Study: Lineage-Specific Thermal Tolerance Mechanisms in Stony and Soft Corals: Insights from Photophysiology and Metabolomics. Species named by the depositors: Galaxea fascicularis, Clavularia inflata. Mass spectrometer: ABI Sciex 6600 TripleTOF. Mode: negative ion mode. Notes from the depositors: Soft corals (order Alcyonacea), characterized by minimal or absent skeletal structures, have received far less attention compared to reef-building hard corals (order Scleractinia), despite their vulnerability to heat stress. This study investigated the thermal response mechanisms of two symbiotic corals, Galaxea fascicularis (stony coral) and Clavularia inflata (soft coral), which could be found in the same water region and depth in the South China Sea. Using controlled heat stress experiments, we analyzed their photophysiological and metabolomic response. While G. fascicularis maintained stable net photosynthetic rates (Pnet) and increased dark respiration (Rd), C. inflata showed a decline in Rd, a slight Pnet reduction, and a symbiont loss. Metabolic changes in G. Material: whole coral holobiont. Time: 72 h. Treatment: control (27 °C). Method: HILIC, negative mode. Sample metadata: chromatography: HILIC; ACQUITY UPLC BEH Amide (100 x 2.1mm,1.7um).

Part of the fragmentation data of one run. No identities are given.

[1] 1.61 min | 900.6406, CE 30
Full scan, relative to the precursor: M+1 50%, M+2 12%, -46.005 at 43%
strong (>30%): 796.6288 900.6454
medium (5-30%): 103.0030 737.5350 738.5549 781.5773 810.6409 810.6638
weak (<5%): 75.0090 116.9259

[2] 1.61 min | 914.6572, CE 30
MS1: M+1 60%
strong (>30%): 810.6433 914.6614
medium (5-30%): 103.0028 810.6027
weak (<5%): 75.0091 725.4960 810.6992 810.8603

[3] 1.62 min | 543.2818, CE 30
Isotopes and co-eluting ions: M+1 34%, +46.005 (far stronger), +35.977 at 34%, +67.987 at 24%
strong (>30%): 247.1710 253.0901
medium (5-30%): 129.0211 499.4316

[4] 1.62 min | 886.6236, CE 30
strong (>30%): 103.0029 782.6169 886.6127
medium (5-30%): 399.1188 399.1516 697.4689 723.5148 764.5580 782.4918 826.6848 826.6968
weak (<5%): 61.9867 400.1489 808.6060

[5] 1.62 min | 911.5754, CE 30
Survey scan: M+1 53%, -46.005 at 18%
strong (>30%): 722.5154
medium (5-30%): 303.2361 399.1376 722.5419 749.4965 911.5717
weak (<5%): 399.1539 722.6035 792.5414 807.6127

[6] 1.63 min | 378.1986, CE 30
strong (>30%): 96.0092 112.0385 136.0046 138.0554 139.9968 142.0506 149.0338 177.0331 182.0492 209.0572 378.1949
medium (5-30%): 66.0000 98.0318 112.0065 119.0312 120.0127 135.0196 137.0014 147.0199 150.0241 163.0072 177.0257 207.0104
weak (<5%): 75.0082 119.0248 163.0148

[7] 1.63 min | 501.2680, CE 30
strong (>30%): 474.2953
medium (5-30%): 419.2553 419.2788
weak (<5%): 78.9584 152.9975 208.0407

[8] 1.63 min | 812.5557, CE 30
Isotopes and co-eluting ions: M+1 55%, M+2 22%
strong (>30%): 812.5538
medium (5-30%): 738.5319 785.5454 810.6437 810.6807
weak (<5%): 632.5896 752.5632 785.5052

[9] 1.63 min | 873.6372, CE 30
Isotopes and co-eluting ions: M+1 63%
strong (>30%): 61.9883 873.6414
medium (5-30%): 386.1385 708.5099 710.5098 710.5303 810.6324 810.6724

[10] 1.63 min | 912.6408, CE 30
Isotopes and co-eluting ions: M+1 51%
strong (>30%): 723.5117 808.6217 808.6476 912.6462
medium (5-30%): 103.0033 399.1451 400.1503 722.5101 722.5488 749.5135 796.6216 900.6583
weak (<5%): 75.0068 436.2870 750.5051 750.5512

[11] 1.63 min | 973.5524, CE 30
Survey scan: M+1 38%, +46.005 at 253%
strong (>30%): 912.6406 973.5584
medium (5-30%): 61.9880 163.0202

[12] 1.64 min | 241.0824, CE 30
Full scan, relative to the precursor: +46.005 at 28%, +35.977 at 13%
strong (>30%): 41.9998

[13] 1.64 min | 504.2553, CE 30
strong (>30%): 477.3242
medium (5-30%): 192.0092 257.0252 311.2932 315.1943 333.1927 422.2759
weak (<5%): 129.0226 136.0594 268.2707 311.3088 476.3074

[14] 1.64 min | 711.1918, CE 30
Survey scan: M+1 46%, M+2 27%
strong (>30%): 531.1594 531.1781 607.1842
medium (5-30%): 575.1415 575.1650 577.1760 607.1552
weak (<5%): 156.0635 503.1690

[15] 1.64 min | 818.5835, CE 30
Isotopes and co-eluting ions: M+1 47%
strong (>30%): 784.5530 818.5901
medium (5-30%): 581.9817 582.6962 714.5703 764.5464 777.5690 782.6006
weak (<5%): 784.5793

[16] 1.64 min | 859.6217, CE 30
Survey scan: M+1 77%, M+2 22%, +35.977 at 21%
strong (>30%): 61.9894 785.6237 824.6727 859.6313
medium (5-30%): 103.0050 475.3080 785.5761

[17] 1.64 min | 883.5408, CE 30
strong (>30%): 809.6179 809.6335 883.5353
medium (5-30%): 399.1299 859.6175

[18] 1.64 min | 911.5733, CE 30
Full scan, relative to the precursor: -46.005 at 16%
strong (>30%): 722.5171 911.5645
medium (5-30%): 399.1421 807.6167
weak (<5%): 748.5104 807.5629

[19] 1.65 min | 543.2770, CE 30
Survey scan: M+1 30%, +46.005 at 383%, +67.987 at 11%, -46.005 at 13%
strong (>30%): 247.1678 516.3267
medium (5-30%): 156.0635 253.0930 307.1922 393.2335

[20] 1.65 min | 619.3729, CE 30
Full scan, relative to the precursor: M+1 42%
strong (>30%): 592.3600 619.3778
medium (5-30%): 542.3187
weak (<5%): 421.2659 421.2872 539.2846 560.3253 592.4156

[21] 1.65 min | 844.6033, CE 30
strong (>30%): 844.6068
medium (5-30%): 784.6195 808.6290
weak (<5%): 333.1978 333.2132 334.2085 740.5544 752.5286 770.5511 794.5931 811.6556

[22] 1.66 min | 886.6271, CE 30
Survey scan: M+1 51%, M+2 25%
strong (>30%): 782.6140 886.6238
medium (5-30%): 103.0032 764.5445 846.6112 846.6575
weak (<5%): 75.0084 602.5572 724.4965 764.4999 782.6977 810.6085 826.6646

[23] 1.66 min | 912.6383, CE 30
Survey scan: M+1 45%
strong (>30%): 808.6322 912.6409
medium (5-30%): 103.0022 722.5173 723.5084
weak (<5%): 723.5284 723.5695

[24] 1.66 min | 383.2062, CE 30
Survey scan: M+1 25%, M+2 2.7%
strong (>30%): 258.0643 347.2556
medium (5-30%): 73.0304 81.0352 108.0260 129.0219 138.0556 139.1136 140.0324 191.1104 303.2759 365.2689
weak (<5%): 69.0316 94.0644 97.0282 97.0330 99.0771 99.0836 111.0467 112.0425 155.0764 157.0838 303.2600

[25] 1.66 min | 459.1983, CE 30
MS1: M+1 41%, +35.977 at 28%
strong (>30%): 337.1770
medium (5-30%): 61.9889 124.0341 156.0639 268.1099 293.1539 347.2509 355.1680 355.1931
weak (<5%): 112.0408

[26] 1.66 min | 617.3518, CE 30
strong (>30%): 103.0030 590.3452
medium (5-30%): 75.0089 590.3268 617.3521

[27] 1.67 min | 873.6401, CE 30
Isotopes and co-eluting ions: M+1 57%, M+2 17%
strong (>30%): 61.9893 873.6396
medium (5-30%): 710.5063 769.6102 810.6429 812.6485 813.6320 813.6732
weak (<5%): 769.5583

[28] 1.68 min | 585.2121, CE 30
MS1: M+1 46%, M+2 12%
strong (>30%): 509.1957
medium (5-30%): 253.0924 481.1981 541.2151 541.2347
weak (<5%): 289.1770

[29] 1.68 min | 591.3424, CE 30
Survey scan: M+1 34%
strong (>30%): 564.3311 591.3464
medium (5-30%): 375.2323 393.2341 514.2979 532.2993 532.3143
weak (<5%): 103.0011 355.1971 466.3393

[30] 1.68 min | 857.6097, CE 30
strong (>30%): 780.5820 783.6101 797.6228 797.6453 857.6054
medium (5-30%): 61.9890 780.6185 810.6487 811.6530 854.8435
weak (<5%): 736.5294

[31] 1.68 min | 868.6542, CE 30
strong (>30%): 808.6426
medium (5-30%): 705.4671 705.4930 706.5050 749.5449 764.5547 794.5447
weak (<5%): 103.0010 301.2053 301.2192 315.2392 571.3601 679.4587 764.5266 794.6135 808.7080

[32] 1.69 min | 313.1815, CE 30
strong (>30%): 41.9970 59.0141 91.0252 99.0065
medium (5-30%): 126.0000

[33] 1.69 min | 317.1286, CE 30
strong (>30%): 66.0352 96.9595
medium (5-30%): 61.9906 153.0115

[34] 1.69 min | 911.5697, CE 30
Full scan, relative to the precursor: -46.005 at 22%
strong (>30%): 722.5130
medium (5-30%): 399.1329 911.5735
weak (<5%): 303.2361 397.1312 722.5587 751.5295 753.5506 780.5880

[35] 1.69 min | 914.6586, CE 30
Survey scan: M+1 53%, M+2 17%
strong (>30%): 810.6505 914.6616
medium (5-30%): 103.0033

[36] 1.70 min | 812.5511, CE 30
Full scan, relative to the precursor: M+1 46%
strong (>30%): 812.5562
medium (5-30%): 632.5903 785.5493
weak (<5%): 89.0245 119.0320 179.0581 735.5062 738.5162 738.5372 752.5667 782.6120 782.6379 785.5068 809.9569

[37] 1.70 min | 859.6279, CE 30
strong (>30%): 61.9885 755.5887 785.5642 859.6385
medium (5-30%): 785.5807

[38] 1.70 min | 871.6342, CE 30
strong (>30%): 811.6497
medium (5-30%): 61.9884 709.5084 767.5792 871.6273
weak (<5%): 682.4748 708.4987 808.6295 810.6559

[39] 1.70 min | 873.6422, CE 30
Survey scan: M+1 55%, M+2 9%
strong (>30%): 61.9884 873.6466
medium (5-30%): 810.6379 813.6506
weak (<5%): 769.5888 811.6398 812.6527

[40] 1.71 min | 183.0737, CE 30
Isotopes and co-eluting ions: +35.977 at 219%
strong (>30%): 68.9980 105.0330 109.0128 123.0160
medium (5-30%): 77.0406 95.0209 107.0503

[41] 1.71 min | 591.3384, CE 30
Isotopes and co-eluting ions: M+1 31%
strong (>30%): 564.3328 591.3325
medium (5-30%): 393.2420
weak (<5%): 103.0042 253.0860 514.2962 532.2971 532.3182

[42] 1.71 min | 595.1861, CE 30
strong (>30%): 75.0080 103.0043 226.0666 280.1230 307.1261 352.1034 379.1185 564.3436
medium (5-30%): 190.0498 199.0530 253.0933 255.2365 261.0818 263.0980 308.1150

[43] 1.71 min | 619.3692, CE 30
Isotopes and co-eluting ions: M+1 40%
strong (>30%): 592.3602 619.3698
weak (<5%): 421.2678 542.3146 560.3254

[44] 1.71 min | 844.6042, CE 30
strong (>30%): 844.6121
medium (5-30%): 784.6273 808.6274
weak (<5%): 316.1992 333.2053 334.2054 334.2259 592.3556 619.3513 619.3887 628.5798 770.5437 808.7082 841.9215

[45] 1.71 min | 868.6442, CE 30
strong (>30%): 808.6290
medium (5-30%): 628.5713 705.4812 749.5243 764.5623 794.5696 794.5919
weak (<5%): 679.4717 706.4970 808.5754

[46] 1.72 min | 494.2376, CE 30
strong (>30%): 161.0393 167.0675 268.0273 305.1544
medium (5-30%): 152.9995 175.1130 243.1730

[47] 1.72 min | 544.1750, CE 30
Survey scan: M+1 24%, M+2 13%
strong (>30%): 210.0386 226.0721 337.1097 355.1160
medium (5-30%): 126.0537 185.0462 222.0770 254.1101 319.2308 337.2426 394.2453
weak (<5%): 248.1769

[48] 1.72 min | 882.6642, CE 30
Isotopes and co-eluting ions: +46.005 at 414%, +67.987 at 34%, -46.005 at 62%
strong (>30%): 808.6257 822.6429 882.6561
medium (5-30%): 693.4928 719.4736 797.6423 808.5933 808.6514 808.6982 855.4551
weak (<5%): 61.9896 116.9249 331.2617

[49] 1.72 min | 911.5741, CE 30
strong (>30%): 722.5141
medium (5-30%): 911.5787
weak (<5%): 807.6058

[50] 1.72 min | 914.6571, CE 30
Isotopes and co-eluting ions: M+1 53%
strong (>30%): 810.6501 914.6600
medium (5-30%): 103.0028
weak (<5%): 75.0095

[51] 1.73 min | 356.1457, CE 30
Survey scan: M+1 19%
strong (>30%): 123.0942
medium (5-30%): 98.0207 112.0162 113.0180 127.0590 143.0404 167.0782 167.0954
weak (<5%): 69.0393 161.0508 162.0049 224.0239
